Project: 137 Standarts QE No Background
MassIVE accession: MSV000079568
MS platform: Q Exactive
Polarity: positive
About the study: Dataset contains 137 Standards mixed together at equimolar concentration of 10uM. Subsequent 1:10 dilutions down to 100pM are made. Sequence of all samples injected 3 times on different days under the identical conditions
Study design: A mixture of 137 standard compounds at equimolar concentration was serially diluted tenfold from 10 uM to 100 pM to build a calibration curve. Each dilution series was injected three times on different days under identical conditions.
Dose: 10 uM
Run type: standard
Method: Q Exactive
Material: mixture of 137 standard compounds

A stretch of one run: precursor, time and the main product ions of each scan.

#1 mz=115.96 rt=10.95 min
mz_values: [92.949, 75.026, 93.037, 85.076, 83.056, 88.076, 99.056]
intensity_values: [1.00, 0.34, 0.33, 0.10, 0.09, 0.05, 0.04]

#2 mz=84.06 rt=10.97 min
mz_values: [84.056, 84.045, 84.064, 84.081, 83.061]
intensity_values: [1.00, 0.42, 0.29, 0.07, 0.01]

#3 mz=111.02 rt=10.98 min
mz_values: [88.005, 97.010]
intensity_values: [1.00, 0.43]

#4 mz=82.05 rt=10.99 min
mz_values: [82.053, 82.066, 82.049, 81.045]
intensity_values: [1.00, 0.41, 0.36, 0.30]

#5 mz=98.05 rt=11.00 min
mz_values: [98.048, 81.045, 87.004]
intensity_values: [1.00, 0.52, 0.03]

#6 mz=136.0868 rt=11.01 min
mz_values: [136.087, 95.061, 109.076, 96.069, 119.060, 83.061]
intensity_values: [1.00, 0.44, 0.30, 0.20, 0.04, 0.03]

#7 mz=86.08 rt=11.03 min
mz_values: [86.084, 86.080, 86.043, 86.061, 85.077, 86.037, 86.074]
intensity_values: [1.00, 0.72, 0.69, 0.53, 0.26, 0.14, 0.14]

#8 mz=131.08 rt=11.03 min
mz_values: [88.005, 97.010, 115.964, 85.076, 78.999, 89.940, 107.951, 121.966]
intensity_values: [1.00, 0.34, 0.23, 0.11, 0.06, 0.06, 0.05, 0.04]

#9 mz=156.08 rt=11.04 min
mz_values: [110.072, 98.048, 139.074, 111.092, 114.066]
intensity_values: [1.00, 0.11, 0.10, 0.06, 0.05]

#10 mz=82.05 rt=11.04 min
mz_values: [82.053, 82.066, 82.049, 81.045]
intensity_values: [1.00, 0.61, 0.49, 0.47]

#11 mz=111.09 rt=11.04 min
mz_values: [111.092, 88.005, 97.010, 94.066]
intensity_values: [1.00, 0.24, 0.10, 0.01]

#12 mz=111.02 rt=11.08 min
mz_values: [88.005, 97.010, 78.999]
intensity_values: [1.00, 0.47, 0.04]

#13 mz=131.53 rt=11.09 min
mz_values: [88.005, 97.010, 115.964, 85.077, 121.966, 78.999, 116.972]
intensity_values: [1.00, 0.31, 0.24, 0.13, 0.12, 0.07, 0.06]

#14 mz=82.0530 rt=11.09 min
mz_values: [82.053, 82.066, 82.048, 81.045]
intensity_values: [1.00, 0.56, 0.49, 0.40]

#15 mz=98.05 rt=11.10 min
mz_values: [98.048, 81.045, 87.005, 83.057]
intensity_values: [1.00, 0.58, 0.10, 0.03]

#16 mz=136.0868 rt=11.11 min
mz_values: [136.087, 95.061, 109.076, 96.069, 119.060, 117.960, 94.066, 83.061]
intensity_values: [1.00, 0.38, 0.24, 0.19, 0.03, 0.02, 0.02, 0.02]

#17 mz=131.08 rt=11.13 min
mz_values: [88.005, 97.010, 115.964, 85.077, 89.940, 116.972, 78.999, 98.048, 107.951]
intensity_values: [1.00, 0.35, 0.22, 0.14, 0.07, 0.07, 0.05, 0.04, 0.04]

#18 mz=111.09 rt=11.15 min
mz_values: [111.092, 88.005, 97.010]
intensity_values: [1.00, 0.37, 0.13]

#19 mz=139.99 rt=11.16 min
mz_values: [116.972, 98.072, 122.071, 98.962, 99.056, 123.092, 123.055]
intensity_values: [1.00, 0.43, 0.23, 0.11, 0.11, 0.05, 0.04]

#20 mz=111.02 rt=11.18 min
mz_values: [88.005, 97.010]
intensity_values: [1.00, 0.49]

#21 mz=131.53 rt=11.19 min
mz_values: [88.005, 97.010, 115.964, 121.966, 79.000, 85.077, 116.972]
intensity_values: [1.00, 0.34, 0.21, 0.09, 0.06, 0.06, 0.05]

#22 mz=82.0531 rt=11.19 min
mz_values: [82.053, 82.066, 81.045, 82.049, 82.020]
intensity_values: [1.00, 0.50, 0.34, 0.34, 0.03]

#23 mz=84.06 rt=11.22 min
mz_values: [84.056, 84.064, 78.917]
intensity_values: [1.00, 0.34, 0.01]

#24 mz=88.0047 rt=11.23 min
mz_values: [88.005, 83.941]
intensity_values: [1.00, 0.24]

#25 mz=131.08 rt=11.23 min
mz_values: [88.005, 97.010, 115.964, 85.076, 89.940, 78.999, 107.951, 116.972, 98.048]
intensity_values: [1.00, 0.32, 0.23, 0.13, 0.08, 0.08, 0.06, 0.06, 0.04]

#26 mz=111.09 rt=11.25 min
mz_values: [111.092, 88.005, 97.010]
intensity_values: [1.00, 0.48, 0.22]

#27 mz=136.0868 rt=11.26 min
mz_values: [136.087, 95.061, 109.076, 96.069, 83.061, 117.960, 94.048, 119.060, 124.147, 76.934]
intensity_values: [1.00, 0.35, 0.26, 0.18, 0.03, 0.03, 0.02, 0.02, 0.02, 0.02]

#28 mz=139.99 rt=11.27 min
mz_values: [116.972, 98.072, 122.071, 98.962, 99.056]
intensity_values: [1.00, 0.39, 0.18, 0.12, 0.10]

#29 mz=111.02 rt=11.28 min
mz_values: [88.005, 97.010, 78.999]
intensity_values: [1.00, 0.37, 0.04]

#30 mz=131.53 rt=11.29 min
mz_values: [88.005, 97.010, 115.964, 116.972, 85.077, 121.967, 78.999]
intensity_values: [1.00, 0.39, 0.23, 0.07, 0.07, 0.07, 0.06]
